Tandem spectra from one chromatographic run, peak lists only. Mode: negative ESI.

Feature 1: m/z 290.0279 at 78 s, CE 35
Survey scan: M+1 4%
│ MZ │ RA (%) │
│ 52.8973 │ 8 │
│ 57.9411 │ 7 │
│ 166.0524 │ 100 │
│ 265.0544 │ 11 │

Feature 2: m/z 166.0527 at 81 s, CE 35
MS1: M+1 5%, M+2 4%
│ MZ │ RA (%) │
│ 68.9942 │ 5 │
│ 79.9557 │ 35 │
│ 80.9635 │ 3 │
│ 166.0527 │ 100 │

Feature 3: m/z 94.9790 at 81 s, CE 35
│ MZ │ RA (%) │
│ 76.9684 │ 100 │
│ 94.9789 │ 80 │

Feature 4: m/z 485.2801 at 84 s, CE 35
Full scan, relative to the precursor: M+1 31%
│ MZ │ RA (%) │
│ 53.9185 │ 1 │
│ 53.9213 │ 5 │
│ 469.2486 │ 1 │
│ 485.2803 │ 100 │

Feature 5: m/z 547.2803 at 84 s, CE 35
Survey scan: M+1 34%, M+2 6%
│ MZ │ RA (%) │
│ 53.9213 │ 5 │
│ 485.2801 │ 100 │

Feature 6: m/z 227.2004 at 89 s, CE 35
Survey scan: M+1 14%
│ MZ │ RA (%) │
│ 227.1118 │ 1 │
│ 227.1527 │ 1 │
│ 227.2004 │ 100 │
│ 227.2374 │ 1 │
│ 227.2762 │ 1 │

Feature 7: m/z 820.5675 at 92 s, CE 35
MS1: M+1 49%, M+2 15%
│ MZ │ RA (%) │
│ 78.9574 │ 23 │
│ 124.9993 │ 50 │
│ 152.9942 │ 10 │
│ 163.0149 │ 7 │
│ 179.0098 │ 9 │
│ 253.2160 │ 6 │
│ 255.2317 │ 91 │
│ 281.2473 │ 100 │
│ 282.2508 │ 4 │

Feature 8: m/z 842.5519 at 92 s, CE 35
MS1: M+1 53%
│ MZ │ RA (%) │
│ 78.9574 │ 15 │
│ 124.9992 │ 19 │
│ 152.9943 │ 11 │
│ 179.0098 │ 4 │
│ 253.2161 │ 6 │
│ 255.2318 │ 100 │
│ 259.2421 │ 4 │
│ 279.2316 │ 5 │
│ 303.2317 │ 37 │

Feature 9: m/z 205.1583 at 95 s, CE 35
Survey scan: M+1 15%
│ MZ │ RA (%) │
│ 205.0828 │ 1 │
│ 205.1191 │ 1 │
│ 205.1244 │ 1 │
│ 205.1583 │ 100 │
│ 205.1895 │ 1 │
│ 205.2242 │ 1 │
│ 205.2465 │ 1 │

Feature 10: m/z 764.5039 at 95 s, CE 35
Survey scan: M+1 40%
│ MZ │ RA (%) │
│ 78.9574 │ 25 │
│ 124.9992 │ 47 │
│ 152.9943 │ 9 │
│ 163.0149 │ 7 │
│ 179.0098 │ 9 │
│ 225.1847 │ 8 │
│ 227.2004 │ 100 │
│ 253.2160 │ 89 │
│ 255.2317 │ 12 │
│ 281.2474 │ 10 │

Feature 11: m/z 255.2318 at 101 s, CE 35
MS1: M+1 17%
│ MZ │ RA (%) │
│ 255.1236 │ 1 │
│ 255.2317 │ 100 │

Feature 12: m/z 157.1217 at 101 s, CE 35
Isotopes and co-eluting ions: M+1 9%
│ MZ │ RA (%) │
│ 113.0591 │ 1 │
│ 157.1218 │ 100 │

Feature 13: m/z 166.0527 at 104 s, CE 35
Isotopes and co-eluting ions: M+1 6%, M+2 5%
│ MZ │ RA (%) │
│ 68.9942 │ 7 │
│ 79.9557 │ 36 │
│ 80.9636 │ 3 │
│ 150.0079 │ 2 │
│ 166.0527 │ 100 │

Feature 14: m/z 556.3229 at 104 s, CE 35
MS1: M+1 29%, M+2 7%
│ MZ │ RA (%) │
│ 78.9574 │ 37 │
│ 96.9680 │ 6 │
│ 111.9551 │ 5 │
│ 124.9992 │ 24 │
│ 152.9942 │ 71 │
│ 163.0150 │ 4 │
│ 179.0098 │ 4 │
│ 180.0177 │ 9 │
│ 255.2317 │ 100 │
│ 409.2343 │ 7 │

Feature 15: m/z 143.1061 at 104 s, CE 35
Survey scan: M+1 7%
│ MZ │ RA (%) │
│ 99.0434 │ 1 │
│ 143.1061 │ 100 │

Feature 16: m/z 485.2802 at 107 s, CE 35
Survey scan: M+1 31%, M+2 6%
│ MZ │ RA (%) │
│ 53.9185 │ 1 │
│ 53.9215 │ 5 │
│ 469.2490 │ 1 │
│ 485.2803 │ 100 │

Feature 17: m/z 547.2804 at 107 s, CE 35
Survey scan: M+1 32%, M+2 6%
│ MZ │ RA (%) │
│ 53.9214 │ 5 │
│ 485.2802 │ 100 │

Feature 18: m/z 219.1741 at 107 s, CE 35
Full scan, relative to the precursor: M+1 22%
│ MZ │ RA (%) │
│ 219.0977 │ 1 │
│ 219.1160 │ 1 │
│ 219.1398 │ 1 │
│ 219.1742 │ 100 │
│ 219.2179 │ 1 │
│ 219.2604 │ 1 │

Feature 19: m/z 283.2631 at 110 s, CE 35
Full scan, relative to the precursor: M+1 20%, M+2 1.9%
│ MZ │ RA (%) │
│ 283.1459 │ 1 │
│ 283.2119 │ 1 │
│ 283.2628 │ 100 │
│ 283.3279 │ 1 │

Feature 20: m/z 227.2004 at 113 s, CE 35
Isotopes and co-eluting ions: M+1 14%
│ MZ │ RA (%) │
│ 209.1646 │ 3 │
│ 227.2004 │ 100 │

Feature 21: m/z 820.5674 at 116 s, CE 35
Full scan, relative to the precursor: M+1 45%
│ MZ │ RA (%) │
│ 78.9574 │ 21 │
│ 124.9993 │ 45 │
│ 152.9942 │ 11 │
│ 163.0150 │ 7 │
│ 179.0099 │ 7 │
│ 253.2162 │ 6 │
│ 255.2318 │ 91 │
│ 281.2473 │ 100 │

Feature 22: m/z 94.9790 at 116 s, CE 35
│ MZ │ RA (%) │
│ 76.9684 │ 100 │
│ 94.9790 │ 84 │

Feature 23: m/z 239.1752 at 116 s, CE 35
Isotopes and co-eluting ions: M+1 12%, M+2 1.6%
│ MZ │ RA (%) │
│ 58.0283 │ 34 │
│ 70.0282 │ 6 │
│ 85.0644 │ 11 │
│ 91.0207 │ 9 │
│ 121.0282 │ 13 │
│ 126.0908 │ 65 │
│ 180.1380 │ 7 │
│ 221.1660 │ 12 │
│ 223.0269 │ 100 │
│ 224.0268 │ 8 │

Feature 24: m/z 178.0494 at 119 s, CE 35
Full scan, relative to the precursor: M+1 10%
│ MZ │ RA (%) │
│ 52.0654 │ 19 │
│ 79.9559 │ 29 │
│ 80.9634 │ 26 │
│ 83.0485 │ 51 │
│ 109.0639 │ 26 │
│ 121.0284 │ 37 │
│ 135.0627 │ 100 │
│ 148.8197 │ 26 │
│ 161.0441 │ 35 │

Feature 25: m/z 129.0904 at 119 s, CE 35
│ MZ │ RA (%) │
│ 57.9449 │ 4 │
│ 58.9924 │ 30 │
│ 68.9941 │ 32 │
│ 85.0282 │ 9 │
│ 101.0595 │ 8 │
│ 124.8489 │ 5 │
│ 129.0904 │ 100 │

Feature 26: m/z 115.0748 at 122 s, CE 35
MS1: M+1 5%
│ MZ │ RA (%) │
│ 71.0122 │ 9 │
│ 101.1385 │ 3 │
│ 115.0749 │ 100 │

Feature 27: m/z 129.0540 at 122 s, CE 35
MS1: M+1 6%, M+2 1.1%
│ MZ │ RA (%) │
│ 58.9923 │ 100 │
│ 62.9734 │ 10 │
│ 68.9942 │ 78 │
│ 85.0279 │ 17 │
│ 101.0594 │ 10 │
│ 117.8464 │ 9 │
│ 129.0544 │ 94 │

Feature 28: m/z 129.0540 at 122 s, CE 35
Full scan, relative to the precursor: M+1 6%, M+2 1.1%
│ MZ │ RA (%) │
│ 59.0123 │ 8 │
│ 85.0642 │ 100 │

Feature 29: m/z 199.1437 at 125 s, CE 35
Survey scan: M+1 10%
│ MZ │ RA (%) │
│ 68.9941 │ 5 │
│ 128.9952 │ 16 │
│ 181.1330 │ 100 │
│ 182.1366 │ 5 │

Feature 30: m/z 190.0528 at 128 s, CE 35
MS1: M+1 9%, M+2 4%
│ MZ │ RA (%) │
│ 57.0331 │ 8 │
│ 84.0438 │ 29 │
│ 87.0071 │ 7 │
│ 96.0802 │ 15 │
│ 98.0596 │ 24 │
│ 112.0389 │ 14 │
│ 142.0493 │ 74 │
│ 148.0423 │ 100 │
│ 172.1327 │ 6 │
│ 190.0527 │ 24 │

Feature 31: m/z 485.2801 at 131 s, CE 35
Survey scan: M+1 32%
│ MZ │ RA (%) │
│ 53.9186 │ 1 │
│ 53.9215 │ 5 │
│ 469.2511 │ 1 │
│ 485.2803 │ 100 │

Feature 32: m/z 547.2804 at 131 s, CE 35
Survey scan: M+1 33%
│ MZ │ RA (%) │
│ 53.9213 │ 5 │
│ 485.2804 │ 100 │

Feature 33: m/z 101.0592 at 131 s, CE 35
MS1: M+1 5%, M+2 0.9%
│ MZ │ RA (%) │
│ 56.9943 │ 64 │
│ 60.9916 │ 36 │
│ 99.0413 │ 4 │
│ 101.0591 │ 100 │

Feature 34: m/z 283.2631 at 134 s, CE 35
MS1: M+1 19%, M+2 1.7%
│ MZ │ RA (%) │
│ 283.1510 │ 1 │
│ 283.2117 │ 1 │
│ 283.2629 │ 100 │
│ 283.3300 │ 1 │

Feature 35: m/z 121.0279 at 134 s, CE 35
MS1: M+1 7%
│ MZ │ RA (%) │
│ 80.0254 │ 1 │
│ 93.0331 │ 7 │
│ 108.0198 │ 2 │
│ 121.0279 │ 100 │

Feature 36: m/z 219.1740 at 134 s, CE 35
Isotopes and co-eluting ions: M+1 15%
│ MZ │ RA (%) │
│ 219.0903 │ 1 │
│ 219.1169 │ 1 │
│ 219.1396 │ 1 │
│ 219.1742 │ 100 │
│ 219.2181 │ 1 │
│ 219.2698 │ 1 │

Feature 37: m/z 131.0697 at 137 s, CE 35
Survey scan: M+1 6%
│ MZ │ RA (%) │
│ 68.9941 │ 10 │
│ 73.0279 │ 12 │
│ 79.9922 │ 9 │
│ 80.9635 │ 15 │
│ 90.9701 │ 13 │
│ 92.0238 │ 10 │
│ 107.0344 │ 100 │
│ 111.8598 │ 10 │
│ 115.0023 │ 10 │

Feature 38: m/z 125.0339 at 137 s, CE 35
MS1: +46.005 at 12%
│ MZ │ RA (%) │
│ 56.9790 │ 22 │
│ 74.9250 │ 16 │
│ 83.9897 │ 85 │
│ 104.0421 │ 15 │
│ 125.0338 │ 100 │

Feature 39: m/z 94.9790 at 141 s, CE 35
│ MZ │ RA (%) │
│ 76.9684 │ 100 │
│ 94.9790 │ 80 │

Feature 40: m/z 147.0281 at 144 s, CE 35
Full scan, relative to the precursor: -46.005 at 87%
│ MZ │ RA (%) │
│ 59.0122 │ 27 │
│ 61.9868 │ 33 │
│ 72.9916 │ 37 │
│ 85.0278 │ 62 │
│ 87.0071 │ 37 │
│ 147.0279 │ 100 │

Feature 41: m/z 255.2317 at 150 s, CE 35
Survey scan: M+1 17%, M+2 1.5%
│ MZ │ RA (%) │
│ 91.2424 │ 2 │
│ 255.2317 │ 100 │

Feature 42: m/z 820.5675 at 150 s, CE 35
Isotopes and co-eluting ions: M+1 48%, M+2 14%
│ MZ │ RA (%) │
│ 78.9574 │ 20 │
│ 124.9992 │ 46 │
│ 152.9943 │ 9 │
│ 163.0147 │ 7 │
│ 179.0102 │ 6 │
│ 253.2160 │ 5 │
│ 255.2318 │ 87 │
│ 281.2474 │ 100 │

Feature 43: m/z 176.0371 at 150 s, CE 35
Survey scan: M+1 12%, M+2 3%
│ MZ │ RA (%) │
│ 70.0283 │ 7 │
│ 84.0439 │ 51 │
│ 98.0231 │ 100 │
│ 128.0335 │ 63 │
│ 132.0465 │ 6 │
│ 164.0488 │ 5 │
│ 176.0367 │ 30 │

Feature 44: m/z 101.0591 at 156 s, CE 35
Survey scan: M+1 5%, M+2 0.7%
│ MZ │ RA (%) │
│ 56.9943 │ 84 │
│ 60.9916 │ 44 │
│ 73.0278 │ 4 │
│ 99.0410 │ 4 │
│ 101.0591 │ 100 │

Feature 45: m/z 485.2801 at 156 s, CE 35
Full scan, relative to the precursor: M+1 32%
│ MZ │ RA (%) │
│ 53.9185 │ 1 │
│ 53.9213 │ 5 │
│ 78.9573 │ 1 │
│ 242.9819 │ 1 │
│ 469.2446 │ 1 │
│ 485.2804 │ 100 │

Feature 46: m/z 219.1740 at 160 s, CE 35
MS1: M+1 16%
│ MZ │ RA (%) │
│ 91.0208 │ 1 │
│ 219.1742 │ 100 │

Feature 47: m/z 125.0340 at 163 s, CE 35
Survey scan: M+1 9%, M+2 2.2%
│ MZ │ RA (%) │
│ 56.9791 │ 3 │
│ 60.4920 │ 2 │
│ 73.5814 │ 2 │
│ 73.7494 │ 3 │
│ 80.2754 │ 2 │
│ 81.6482 │ 3 │
│ 83.9898 │ 6 │
│ 89.3926 │ 3 │
│ 91.2424 │ 6 │
│ 125.0339 │ 100 │

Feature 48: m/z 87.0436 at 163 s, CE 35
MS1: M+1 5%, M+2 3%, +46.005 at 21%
│ MZ │ RA (%) │
│ 53.6800 │ 1 │
│ 87.0435 │ 100 │

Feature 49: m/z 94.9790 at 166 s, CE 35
│ MZ │ RA (%) │
│ 76.9684 │ 100 │
│ 94.9789 │ 76 │

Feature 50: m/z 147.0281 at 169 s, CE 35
│ MZ │ RA (%) │
│ 59.0122 │ 56 │
│ 61.9869 │ 33 │
│ 66.0372 │ 30 │
│ 71.0484 │ 38 │
│ 85.0279 │ 64 │
│ 87.0071 │ 72 │
│ 147.0274 │ 100 │

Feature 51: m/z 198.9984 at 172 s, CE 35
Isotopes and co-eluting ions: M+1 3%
│ MZ │ RA (%) │
│ 57.9741 │ 6 │
│ 58.9924 │ 20 │
│ 68.9942 │ 26 │
│ 128.9952 │ 100 │
│ 146.9858 │ 14 │
│ 181.1332 │ 27 │

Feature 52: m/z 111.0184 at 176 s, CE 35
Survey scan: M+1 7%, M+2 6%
│ MZ │ RA (%) │
│ 66.0534 │ 2 │
│ 67.4486 │ 3 │
│ 72.3075 │ 2 │
│ 83.0122 │ 8 │
│ 91.2409 │ 3 │
│ 111.0184 │ 100 │

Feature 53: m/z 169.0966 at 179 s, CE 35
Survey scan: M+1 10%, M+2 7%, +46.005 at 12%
│ MZ │ RA (%) │
│ 71.0124 │ 7 │
│ 82.0281 │ 3 │
│ 96.9580 │ 8 │
│ 125.0955 │ 10 │
│ 150.9872 │ 6 │
│ 151.9870 │ 4 │
│ 169.0966 │ 100 │

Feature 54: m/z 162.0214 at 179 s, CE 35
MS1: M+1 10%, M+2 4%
│ MZ │ RA (%) │
│ 54.9247 │ 10 │
│ 55.0365 │ 11 │
│ 84.0440 │ 100 │
│ 88.0388 │ 36 │
│ 91.0488 │ 14 │
│ 96.9645 │ 23 │
│ 140.0690 │ 11 │
│ 162.0204 │ 24 │

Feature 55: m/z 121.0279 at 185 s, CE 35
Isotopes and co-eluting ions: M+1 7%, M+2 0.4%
│ MZ │ RA (%) │
│ 69.9387 │ 2 │
│ 93.0331 │ 7 │
│ 108.0198 │ 2 │
│ 121.0278 │ 100 │

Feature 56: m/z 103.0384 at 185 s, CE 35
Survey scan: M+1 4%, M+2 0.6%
│ MZ │ RA (%) │
│ 57.0331 │ 48 │
│ 59.0123 │ 6 │
│ 60.0077 │ 6 │
│ 85.0279 │ 3 │
│ 101.0228 │ 3 │
│ 103.0384 │ 100 │

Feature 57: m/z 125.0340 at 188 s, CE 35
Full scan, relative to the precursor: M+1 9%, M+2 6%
│ MZ │ RA (%) │
│ 56.5603 │ 8 │
│ 59.4124 │ 10 │
│ 91.2445 │ 10 │
│ 92.6994 │ 10 │
│ 95.0559 │ 10 │
│ 96.2373 │ 9 │
│ 104.2169 │ 9 │
│ 120.8953 │ 9 │
│ 121.2748 │ 9 │
│ 125.0338 │ 100 │

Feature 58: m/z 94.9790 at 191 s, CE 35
│ MZ │ RA (%) │
│ 76.9684 │ 100 │
│ 94.9789 │ 73 │

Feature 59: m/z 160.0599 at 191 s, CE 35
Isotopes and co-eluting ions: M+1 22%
│ MZ │ RA (%) │
│ 59.0126 │ 10 │
│ 60.9916 │ 56 │
│ 71.0124 │ 12 │
│ 72.0441 │ 10 │
│ 72.9684 │ 10 │
│ 88.0388 │ 69 │
│ 89.0231 │ 13 │
│ 98.0597 │ 9 │
│ 116.0701 │ 31 │
│ 160.0599 │ 100 │

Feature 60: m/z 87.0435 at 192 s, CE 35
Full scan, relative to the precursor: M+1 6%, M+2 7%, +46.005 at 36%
│ MZ │ RA (%) │
│ 69.9646 │ 3 │
│ 80.8836 │ 3 │
│ 85.0710 │ 2 │
│ 87.0436 │ 100 │

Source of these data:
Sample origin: Mus musculus
Instrument: Thermo Q Exactive Orbitrap
Sample: genotype: wild type dam; time: embryonic day 15; material: fetal brain; health: normal pregnancy (euglycemic); treatment: 13C-glucose infusion of dam for 3 hours; chromatography: HILIC; SeQuant ZIC-HILIC (150 x 2.1mm,5um)
Data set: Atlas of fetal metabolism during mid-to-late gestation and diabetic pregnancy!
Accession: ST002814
